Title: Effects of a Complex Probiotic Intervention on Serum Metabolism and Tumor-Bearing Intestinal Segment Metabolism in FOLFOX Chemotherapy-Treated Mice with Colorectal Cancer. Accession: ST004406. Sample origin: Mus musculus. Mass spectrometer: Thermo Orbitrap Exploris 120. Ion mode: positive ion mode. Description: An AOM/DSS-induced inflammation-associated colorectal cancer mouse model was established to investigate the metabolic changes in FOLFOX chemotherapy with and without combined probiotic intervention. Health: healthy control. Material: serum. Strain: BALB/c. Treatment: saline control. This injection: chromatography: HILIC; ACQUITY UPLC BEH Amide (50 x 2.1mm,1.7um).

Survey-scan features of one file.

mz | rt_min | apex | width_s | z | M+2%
168.123 | 0.47 | 6.3e5 | 3 | - | -
126.074 | 0.47 | 5.9e5 | 2 | - | -
725.560 | 0.47 | 5.6e5 | 7 | - | -
118.086 | 0.47 | 3.6e5 | 12 | - | -
593.476 | 0.47 | 3.0e5 | 4 | - | -
851.637 | 0.47 | 2.7e5 | 4 | - | -
262.238 | 0.48 | 2.8e6 | 3 | - | -
450.379 | 0.48 | 2.2e6 | 3 | - | -
321.131 | 0.48 | 2.2e6 | 3 | - | -
299.149 | 0.48 | 1.6e6 | 3 | - | -
305.157 | 0.48 | 1.5e6 | 3 | - | -
337.105 | 0.48 | 1.1e6 | 3 | - | -
337.235 | 0.48 | 1.0e6 | 3 | - | -
279.232 | 0.48 | 8.6e5 | 5 | - | -
730.587 | 0.48 | 8.3e5 | 5 | - | -
165.076 | 0.48 | 7.6e5 | 3 | - | -
331.155 | 0.48 | 7.1e5 | 5 | - | -
135.080 | 0.48 | 5.3e5 | 3 | - | -
370.259 | 0.48 | 4.0e5 | 3 | - | -
451.164 | 0.48 | 3.1e5 | 3 | - | -
297.242 | 0.48 | 2.8e5 | 5 | - | -
245.107 | 0.48 | 1.7e5 | 5 | - | -
732.611 | 0.49 | 1.5e6 | 9 | - | -
298.274 | 0.49 | 9.3e5 | 3 | - | -
280.263 | 0.49 | 8.5e5 | 3 | - | -
398.290 | 0.49 | 7.9e5 | 3 | - | -
787.662 | 0.49 | 6.0e5 | 6 | - | -
375.214 | 0.49 | 3.3e5 | 3 | - | -
575.466 | 0.49 | 3.2e5 | 7 | - | -
820.584 | 0.49 | 3.2e5 | 4 | 1 | -
836.666 | 0.49 | 2.8e5 | 5 | - | -
391.188 | 0.49 | 2.0e5 | 3 | - | -
90.067 | 0.50 | 1.5e6 | 5 | - | -
365.157 | 0.50 | 1.2e6 | 3 | - | -
349.183 | 0.50 | 1.1e6 | 3 | - | -
494.405 | 0.50 | 7.6e5 | 3 | - | -
335.221 | 0.50 | 5.9e5 | 4 | - | -
185.128 | 0.50 | 3.7e5 | 3 | - | -
149.071 | 0.50 | 2.9e5 | 9 | - | -
726.560 | 0.50 | 2.9e5 | 4 | - | -
610.504 | 0.50 | 1.7e5 | 4 | - | -
371.227 | 0.51 | 2.9e6 | 4 | 1 | -
718.580 | 0.51 | 1.8e6 | 3 | 1 | 28
409.183 | 0.51 | 1.3e6 | 4 | - | -
86.953 | 0.51 | 1.2e6 | 6 | - | -
130.086 | 0.51 | 8.3e5 | 4 | - | -
416.285 | 0.51 | 7.0e5 | 3 | - | -
140.002 | 0.51 | 5.5e5 | 8 | - | -
108.056 | 0.51 | 5.5e5 | 9 | - | -
148.060 | 0.51 | 2.9e5 | 12 | - | -
135.044 | 0.51 | 2.4e5 | 6 | - | -
235.133 | 0.51 | 2.3e5 | 3 | - | -
612.520 | 0.51 | 2.1e5 | 3 | - | -
727.574 | 0.51 | 1.9e5 | 3 | - | -
716.566 | 0.52 | 2.7e6 | 3 | - | -
251.128 | 0.52 | 1.3e6 | 3 | - | -
188.967 | 0.52 | 1.0e6 | 3 | - | -
111.055 | 0.52 | 1.0e6 | 9 | - | -
393.209 | 0.52 | 8.1e5 | 3 | - | -
249.025 | 0.52 | 5.7e5 | 3 | - | -
728.562 | 0.52 | 5.0e5 | 7 | - | -
559.473 | 0.52 | 4.8e5 | 3 | 1 | -
577.482 | 0.52 | 4.4e5 | 5 | - | -
579.498 | 0.52 | 3.3e5 | 4 | - | -
714.551 | 0.52 | 3.1e5 | 3 | - | -
158.012 | 0.52 | 2.9e5 | 6 | - | -
787.528 | 0.52 | 2.7e5 | 5 | - | -
130.159 | 0.52 | 2.7e5 | 13 | - | -
594.509 | 0.52 | 2.0e5 | 3 | - | -
902.699 | 0.53 | 2.6e6 | 3 | 1 | -
701.559 | 0.53 | 2.3e6 | 5 | 1 | -
900.684 | 0.53 | 2.0e6 | 3 | 1 | -
729.592 | 0.53 | 1.6e6 | 9 | - | -
84.510 | 0.53 | 1.5e6 | 13 | - | -
86.060 | 0.53 | 1.4e6 | 3 | - | -
453.209 | 0.53 | 1.3e6 | 4 | - | -
415.254 | 0.53 | 1.1e6 | 3 | - | -
437.235 | 0.53 | 6.9e5 | 4 | - | -
177.066 | 0.53 | 5.7e5 | 3 | - | -
460.312 | 0.53 | 5.5e5 | 3 | - | -
561.487 | 0.53 | 5.3e5 | 4 | - | -
610.184 | 0.53 | 4.4e5 | 13 | - | -
827.572 | 0.53 | 2.9e5 | 5 | - | -
144.982 | 0.53 | 2.5e5 | 12 | - | -
90.957 | 0.54 | 2.4e6 | 3 | - | -
878.570 | 0.54 | 2.1e6 | 2 | - | -
894.693 | 0.54 | 2.1e6 | 2 | 1 | -
92.509 | 0.54 | 1.9e6 | 3 | - | -
153.066 | 0.54 | 1.2e6 | 3 | - | -
840.588 | 0.54 | 1.1e6 | 2 | - | -
781.630 | 0.54 | 7.4e5 | 2 | - | -
181.028 | 0.54 | 5.0e5 | 7 | - | -
199.001 | 0.54 | 3.9e5 | 8 | - | -
504.338 | 0.54 | 3.3e5 | 3 | - | -
864.643 | 0.55 | 2.8e6 | 3 | - | -
88.290 | 0.55 | 2.7e6 | 3 | - | -
85.175 | 0.55 | 2.7e6 | 3 | - | -
866.661 | 0.55 | 2.3e6 | 3 | 1 | 26
87.512 | 0.55 | 2.3e6 | 7 | - | -
87.842 | 0.55 | 1.5e6 | 3 | - | -
497.236 | 0.55 | 1.3e6 | 4 | - | -
802.573 | 0.55 | 1.2e6 | 2 | - | -
774.542 | 0.57 | 3.0e6 | 3 | 1 | -
92.732 | 0.57 | 3.0e6 | 2 | - | -
846.536 | 0.57 | 2.9e6 | 3 | - | -
86.950 | 0.57 | 2.6e6 | 3 | - | -
764.559 | 0.57 | 1.4e6 | 4 | - | -
541.263 | 0.57 | 1.3e6 | 3 | - | -
870.693 | 0.57 | 1.3e6 | 3 | - | -
88.066 | 0.57 | 1.2e6 | 3 | - | -
88.514 | 0.57 | 1.1e6 | 2 | - | -
202.652 | 0.57 | 9.5e5 | 3 | - | -
88.178 | 0.57 | 5.7e5 | 3 | - | -
85.399 | 0.58 | 1.6e6 | 3 | - | -
842.661 | 0.58 | 1.4e6 | 3 | - | -
738.543 | 0.58 | 1.1e6 | 3 | - | -
802.669 | 0.58 | 9.2e5 | 3 | - | -
90.403 | 0.59 | 1.9e6 | 3 | - | -
87.736 | 0.59 | 1.8e6 | 2 | - | -
302.305 | 0.59 | 1.6e6 | 4 | - | -
774.637 | 0.59 | 1.5e6 | 4 | - | -
88.958 | 0.59 | 1.4e6 | 5 | - | -
196.652 | 0.60 | 1.4e6 | 4 | - | -
196.903 | 0.60 | 6.1e5 | 5 | - | -
718.573 | 0.61 | 2.9e6 | 7 | - | -
85.955 | 0.61 | 1.5e6 | 4 | - | -
785.083 | 0.61 | 1.4e6 | 4 | - | -
716.556 | 0.61 | 8.8e5 | 4 | - | -
189.894 | 0.61 | 7.7e5 | 3 | - | -
585.288 | 0.61 | 6.2e5 | 8 | - | -
769.553 | 0.62 | 2.8e6 | 5 | 2 | -
84.733 | 0.62 | 2.5e6 | 4 | - | -
768.552 | 0.62 | 2.2e6 | 4 | - | -
760.699 | 0.62 | 2.1e6 | 4 | - | -
728.561 | 0.62 | 2.1e6 | 6 | 1 | -
86.728 | 0.62 | 2.0e6 | 3 | - | -
189.645 | 0.62 | 1.8e6 | 4 | - | -
784.077 | 0.62 | 1.5e6 | 3 | - | -
189.767 | 0.62 | 1.3e6 | 3 | - | -
88.503 | 0.62 | 1.2e6 | 3 | - | -
84.062 | 0.62 | 1.2e6 | 3 | - | -
190.147 | 0.62 | 9.1e5 | 3 | - | -
193.098 | 0.62 | 8.9e5 | 3 | - | -
86.840 | 0.62 | 8.5e5 | 3 | - | -
82.957 | 0.62 | 8.4e5 | 3 | - | -
190.019 | 0.62 | 6.7e5 | 3 | - | -
719.579 | 0.63 | 2.3e6 | 5 | - | -
608.386 | 0.63 | 2.1e6 | 7 | - | -
700.526 | 0.63 | 1.3e6 | 5 | - | -
771.064 | 0.63 | 1.3e6 | 3 | - | -
81.842 | 0.63 | 8.5e5 | 4 | - | -
828.611 | 0.63 | 7.9e5 | 6 | - | -
778.047 | 0.63 | 7.9e5 | 3 | - | -
81.395 | 0.63 | 7.7e5 | 3 | - | -
1162.854 | 0.63 | 7.6e5 | 5 | - | -
82.729 | 0.63 | 5.5e5 | 3 | - | -
652.409 | 0.64 | 1.6e6 | 8 | 1 | -
702.540 | 0.64 | 1.5e6 | 5 | - | -
692.558 | 0.64 | 1.1e6 | 3 | - | -
975.657 | 0.64 | 1.0e6 | 4 | 1 | -
541.260 | 0.64 | 5.5e5 | 4 | - | -
696.440 | 0.65 | 1.1e6 | 5 | - | -
389.258 | 0.65 | 3.0e5 | 28 | - | -
398.761 | 0.66 | 1.7e6 | 3 | 2 | -
716.523 | 0.66 | 1.0e6 | 4 | 1 | -
428.777 | 0.66 | 9.7e5 | 3 | - | -
799.671 | 0.66 | 8.3e5 | 7 | - | -
453.210 | 0.66 | 8.2e5 | 3 | - | -
689.559 | 0.66 | 3.9e5 | 6 | - | -
266.186 | 0.68 | 1.8e6 | 4 | - | -
772.526 | 0.68 | 1.5e6 | 6 | 1 | -
718.537 | 0.68 | 1.1e6 | 5 | - | -
86.096 | 0.68 | 1.0e6 | 4 | - | -
826.600 | 0.68 | 1.0e6 | 5 | 1 | -
75.100 | 0.68 | 8.8e5 | 39 | - | -
529.529 | 0.68 | 8.5e5 | 3 | - | -
780.587 | 0.68 | 7.9e5 | 6 | 1 | -
573.555 | 0.68 | 7.7e5 | 3 | - | -
168.065 | 0.68 | 7.1e5 | 5 | - | -
840.650 | 0.68 | 5.1e5 | 3 | - | -
146.060 | 0.68 | 5.0e5 | 28 | - | -
705.585 | 0.68 | 4.6e5 | 7 | - | -
270.316 | 0.68 | 4.1e5 | 3 | - | -
429.373 | 0.68 | 3.4e5 | 9 | - | -
366.336 | 0.68 | 2.9e5 | 6 | - | -
365.157 | 0.68 | 2.8e5 | 3 | - | -
399.247 | 0.68 | 2.1e5 | 6 | - | -
88.615 | 0.68 | 2.0e5 | 3 | - | -
836.547 | 0.69 | 2.0e6 | 3 | 1 | -
150.058 | 0.69 | 1.5e6 | 5 | - | -
823.602 | 0.69 | 6.8e5 | 5 | - | -
864.573 | 0.69 | 5.8e5 | 3 | - | -
844.528 | 0.69 | 5.3e5 | 5 | - | -
90.091 | 0.69 | 4.8e5 | 46 | - | -
174.074 | 0.69 | 4.2e5 | 13 | - | -
731.612 | 0.69 | 3.9e5 | 8 | - | -
617.583 | 0.69 | 3.2e5 | 3 | - | -
800.655 | 0.69 | 2.7e5 | 5 | - | -
288.253 | 0.69 | 2.6e5 | 9 | - | -
215.085 | 0.69 | 2.4e5 | 4 | - | -
801.549 | 0.69 | 2.2e5 | 5 | - | -
159.008 | 0.69 | 2.1e5 | 4 | - | -
505.425 | 0.69 | 1.9e5 | 13 | - | -
86.060 | 0.70 | 2.1e6 | 29 | - | -
274.274 | 0.70 | 1.1e6 | 5 | 1 | -
279.083 | 0.70 | 8.9e5 | 5 | - | -
866.626 | 0.70 | 5.8e5 | 5 | 1 | -
242.284 | 0.70 | 4.6e5 | 4 | - | -
830.566 | 0.70 | 3.7e5 | 5 | - | -
524.371 | 0.70 | 3.7e5 | 19 | - | -
331.190 | 0.70 | 3.4e5 | 7 | - | -
258.279 | 0.70 | 3.3e5 | 3 | - | -
817.652 | 0.70 | 3.0e5 | 5 | - | -
795.071 | 0.70 | 2.8e5 | 3 | - | -
236.164 | 0.70 | 2.5e5 | 5 | - | -
782.058 | 0.70 | 2.3e5 | 5 | - | -
803.558 | 0.70 | 2.1e5 | 3 | - | -
872.558 | 0.70 | 2.0e5 | 5 | - | -
99.055 | 0.71 | 7.1e5 | 9 | - | -
99.092 | 0.71 | 6.7e5 | 25 | - | -
842.624 | 0.71 | 6.5e5 | 5 | 1 | -
83.060 | 0.71 | 6.2e5 | 43 | - | -
902.577 | 0.71 | 4.7e5 | 25 | - | -
500.304 | 0.71 | 4.2e5 | 11 | - | -
132.102 | 0.71 | 3.9e5 | 27 | - | -
81.045 | 0.71 | 3.5e5 | 7 | - | -
881.505 | 0.71 | 3.3e5 | 9 | - | -
113.071 | 0.71 | 3.3e5 | 5 | - | -
865.529 | 0.71 | 2.4e5 | 10 | - | -
846.541 | 0.71 | 2.3e5 | 5 | - | -
904.586 | 0.71 | 1.9e5 | 11 | - | -
173.071 | 0.72 | 2.8e6 | 25 | - | -
158.060 | 0.72 | 9.2e5 | 29 | - | -
848.558 | 0.72 | 6.7e5 | 7 | 1 | -
252.159 | 0.72 | 4.3e5 | 7 | - | -
443.273 | 0.72 | 3.5e5 | 9 | 2 | -
205.118 | 0.72 | 3.4e5 | 3 | - | -
161.044 | 0.72 | 3.0e5 | 11 | - | -
318.300 | 0.72 | 2.9e5 | 9 | - | -
379.249 | 0.72 | 2.8e5 | 8 | - | -
249.185 | 0.72 | 2.8e5 | 5 | - | -
281.173 | 0.72 | 2.7e5 | 3 | - | -
317.212 | 0.72 | 2.5e5 | 10 | - | -
627.534 | 0.72 | 2.4e5 | 25 | - | -
447.347 | 0.72 | 2.3e5 | 9 | - | -
503.410 | 0.72 | 2.0e5 | 10 | - | -
464.283 | 0.72 | 2.0e5 | 11 | - | -
658.510 | 0.72 | 1.7e5 | 38 | - | -
315.160 | 0.72 | 1.5e5 | 5 | - | -
137.107 | 0.72 | 1.3e5 | 27 | - | -
672.526 | 0.72 | 1.3e5 | 30 | - | -
802.592 | 0.73 | 1.2e6 | 9 | 1 | -
172.087 | 0.73 | 7.5e5 | 22 | - | -
804.607 | 0.73 | 7.2e5 | 8 | 1 | -
795.569 | 0.73 | 5.1e5 | 9 | - | -
198.185 | 0.73 | 3.8e5 | 4 | - | -
307.108 | 0.73 | 3.4e5 | 29 | - | -
793.554 | 0.73 | 3.3e5 | 5 | - | -
570.458 | 0.73 | 3.1e5 | 41 | - | -
191.023 | 0.73 | 2.9e5 | 5 | - | -
219.076 | 0.73 | 2.9e5 | 26 | - | -
143.034 | 0.73 | 2.8e5 | 11 | - | -
84.044 | 0.73 | 2.7e5 | 31 | - | -
394.295 | 0.73 | 2.6e5 | 3 | - | -
242.113 | 0.73 | 2.4e5 | 4 | - | -
208.133 | 0.73 | 2.0e5 | 5 | - | -
313.183 | 0.73 | 1.8e5 | 5 | - | -
568.341 | 0.73 | 1.7e5 | 11 | - | -
628.500 | 0.73 | 1.6e5 | 41 | - | -
205.086 | 0.73 | 1.5e5 | 11 | - | -
893.562 | 0.73 | 1.4e5 | 11 | - | -
538.446 | 0.73 | 1.3e5 | 9 | - | -
226.180 | 0.74 | 2.0e6 | 4 | 1 | -
244.191 | 0.74 | 1.9e6 | 3 | 1 | -
175.087 | 0.74 | 1.3e6 | 23 | 1 | -
171.092 | 0.74 | 9.1e5 | 19 | - | -
108.056 | 0.74 | 8.8e5 | 29 | - | -
167.093 | 0.74 | 8.8e5 | 5 | - | -
171.149 | 0.74 | 7.4e5 | 35 | - | -
122.081 | 0.74 | 6.0e5 | 32 | - | -
191.082 | 0.74 | 5.9e5 | 29 | - | -
246.134 | 0.74 | 5.8e5 | 7 | - | -
770.483 | 0.74 | 5.7e5 | 15 | 1 | -
300.290 | 0.74 | 5.4e5 | 4 | - | -
272.186 | 0.74 | 5.2e5 | 11 | - | -
266.173 | 0.74 | 5.2e5 | 4 | - | -
180.175 | 0.74 | 4.2e5 | 3 | - | -
130.065 | 0.74 | 4.2e5 | 31 | - | -
140.082 | 0.74 | 3.8e5 | 5 | - | -
85.076 | 0.74 | 3.7e5 | 17 | - | -
149.071 | 0.74 | 3.7e5 | 24 | - | -
421.259 | 0.74 | 3.3e5 | 7 | - | -
207.076 | 0.74 | 3.1e5 | 16 | - | -
511.303 | 0.74 | 2.9e5 | 17 | - | -
767.541 | 0.74 | 2.9e5 | 12 | - | -
188.082 | 0.74 | 2.7e5 | 31 | - | -
234.149 | 0.74 | 2.4e5 | 5 | - | -
493.293 | 0.74 | 2.2e5 | 17 | - | -
521.420 | 0.74 | 2.2e5 | 9 | - | -
199.180 | 0.74 | 2.1e5 | 37 | - | -
223.169 | 0.74 | 2.1e5 | 11 | - | -
174.079 | 0.74 | 2.1e5 | 22 | - | -
882.508 | 0.74 | 2.1e5 | 9 | - | -
787.679 | 0.74 | 2.0e5 | 5 | - | -
800.668 | 0.74 | 2.0e5 | 9 | - | -
157.076 | 0.74 | 2.0e5 | 29 | - | -
584.473 | 0.74 | 1.9e5 | 47 | - | -
517.331 | 0.74 | 1.9e5 | 10 | - | -
100.112 | 0.74 | 1.9e5 | 27 | - | -
101.071 | 0.74 | 1.9e5 | 32 | - | -
291.113 | 0.74 | 1.8e5 | 30 | - | -
102.055 | 0.74 | 1.7e5 | 29 | - | -
533.287 | 0.74 | 1.7e5 | 15 | - | -
121.032 | 0.74 | 1.7e5 | 10 | - | -
345.134 | 0.74 | 1.7e5 | 21 | - | -
391.284 | 0.74 | 1.7e5 | 5 | - | -
126.055 | 0.74 | 1.6e5 | 41 | - | -
167.074 | 0.74 | 1.6e5 | 3 | - | -
304.108 | 0.74 | 1.4e5 | 27 | - | -
239.149 | 0.74 | 1.3e5 | 28 | - | -
337.274 | 0.74 | 1.3e5 | 5 | - | -
111.055 | 0.75 | 1.8e6 | 35 | - | -
178.071 | 0.75 | 1.1e6 | 31 | - | -
186.222 | 0.75 | 1.1e6 | 78 | - | -
125.071 | 0.75 | 6.8e5 | 37 | - | -
170.071 | 0.75 | 6.0e5 | 29 | - | -
130.086 | 0.75 | 5.7e5 | 11 | - | -
154.053 | 0.75 | 4.3e5 | 4 | - | -
148.060 | 0.75 | 4.2e5 | 29 | - | -
423.275 | 0.75 | 3.4e5 | 9 | - | -
401.262 | 0.75 | 3.3e5 | 9 | - | -
72.081 | 0.75 | 2.6e5 | 33 | - | -
475.283 | 0.75 | 2.3e5 | 9 | - | -
286.100 | 0.75 | 2.2e5 | 9 | - | -
491.277 | 0.75 | 2.1e5 | 17 | - | -
186.066 | 0.75 | 1.9e5 | 31 | - | -
909.535 | 0.75 | 1.9e5 | 13 | - | -
162.055 | 0.75 | 1.8e5 | 24 | - | -
465.787 | 0.75 | 1.7e5 | 11 | - | -
135.044 | 0.75 | 1.7e5 | 27 | - | -
251.175 | 0.75 | 1.7e5 | 6 | - | -
228.123 | 0.75 | 1.3e5 | 5 | - | -
124.087 | 0.75 | 1.2e5 | 26 | - | -
115.039 | 0.75 | 1.1e5 | 7 | - | -
167.082 | 0.76 | 4.8e5 | 25 | - | -
758.642 | 0.76 | 4.4e5 | 5 | - | -
137.071 | 0.76 | 4.2e5 | 17 | - | -
122.071 | 0.76 | 2.7e5 | 33 | - | -
856.581 | 0.76 | 1.3e5 | 6 | - | -
114.055 | 0.76 | 1.0e5 | 23 | - | -
181.097 | 0.78 | 4.5e5 | 5 | - | -
177.066 | 0.78 | 4.3e5 | 31 | - | -
245.095 | 0.78 | 3.6e5 | 5 | - | -
509.287 | 0.78 | 3.2e5 | 17 | - | -
147.055 | 0.78 | 3.0e5 | 29 | - | -
130.050 | 0.78 | 1.9e5 | 29 | - | -
146.081 | 0.78 | 1.3e5 | 14 | - | -
136.062 | 0.78 | 1.2e5 | 4 | - | -
211.119 | 0.78 | 1.1e5 | 4 | - | -
189.066 | 0.79 | 2.5e5 | 29 | - | -
312.217 | 0.79 | 1.5e5 | 12 | - | -
176.071 | 0.79 | 9.6e4 | 6 | - | -
142.123 | 0.79 | 8.9e4 | 23 | - | -
206.093 | 0.79 | 8.4e4 | 23 | - | -
776.580 | 0.80 | 1.5e6 | 11 | 1 | -
221.092 | 0.80 | 3.8e5 | 13 | - | -
465.285 | 0.80 | 3.5e5 | 11 | - | -
445.288 | 0.80 | 2.4e5 | 11 | 2 | -
903.580 | 0.80 | 2.2e5 | 29 | - | -
339.214 | 0.80 | 2.2e5 | 5 | - | -
282.120 | 0.80 | 1.9e5 | 5 | - | -
195.069 | 0.80 | 1.8e5 | 4 | - | -
204.065 | 0.80 | 1.7e5 | 3 | - | -
175.050 | 0.80 | 1.6e5 | 33 | - | -
72.044 | 0.80 | 1.6e5 | 9 | - | -
820.642 | 0.80 | 1.4e5 | 9 | - | -
377.231 | 0.80 | 1.2e5 | 13 | - | -
493.389 | 0.80 | 1.1e5 | 5 | - | -
219.174 | 0.80 | 8.9e4 | 20 | - | -
192.048 | 0.81 | 9.2e5 | 5 | 1 | -
774.564 | 0.81 | 6.3e5 | 12 | 1 | -
139.050 | 0.81 | 2.1e5 | 5 | - | -
289.031 | 0.81 | 2.0e5 | 5 | - | -
311.013 | 0.81 | 1.6e5 | 5 | - | -
279.093 | 0.81 | 1.4e5 | 54 | - | -
187.225 | 0.81 | 1.3e5 | 57 | - | -
772.494 | 0.81 | 1.1e5 | 11 | - | -
322.119 | 0.81 | 9.6e4 | 22 | - | -
209.074 | 0.82 | 5.2e5 | 5 | - | -
447.311 | 0.82 | 2.5e5 | 5 | - | -
100.039 | 0.82 | 2.5e5 | 5 | - | -
173.067 | 0.82 | 1.7e5 | 6 | - | -
790.556 | 0.82 | 1.5e5 | 14 | - | -
232.118 | 0.82 | 1.2e5 | 3 | - | -
308.139 | 0.82 | 1.1e5 | 5 | - | -
245.157 | 0.82 | 9.8e4 | 4 | - | -
88.076 | 0.83 | 1.3e6 | 33 | - | -
283.175 | 0.83 | 3.2e5 | 35 | - | -
174.066 | 0.83 | 1.7e5 | 28 | - | -
510.415 | 0.83 | 1.5e5 | 5 | - | -
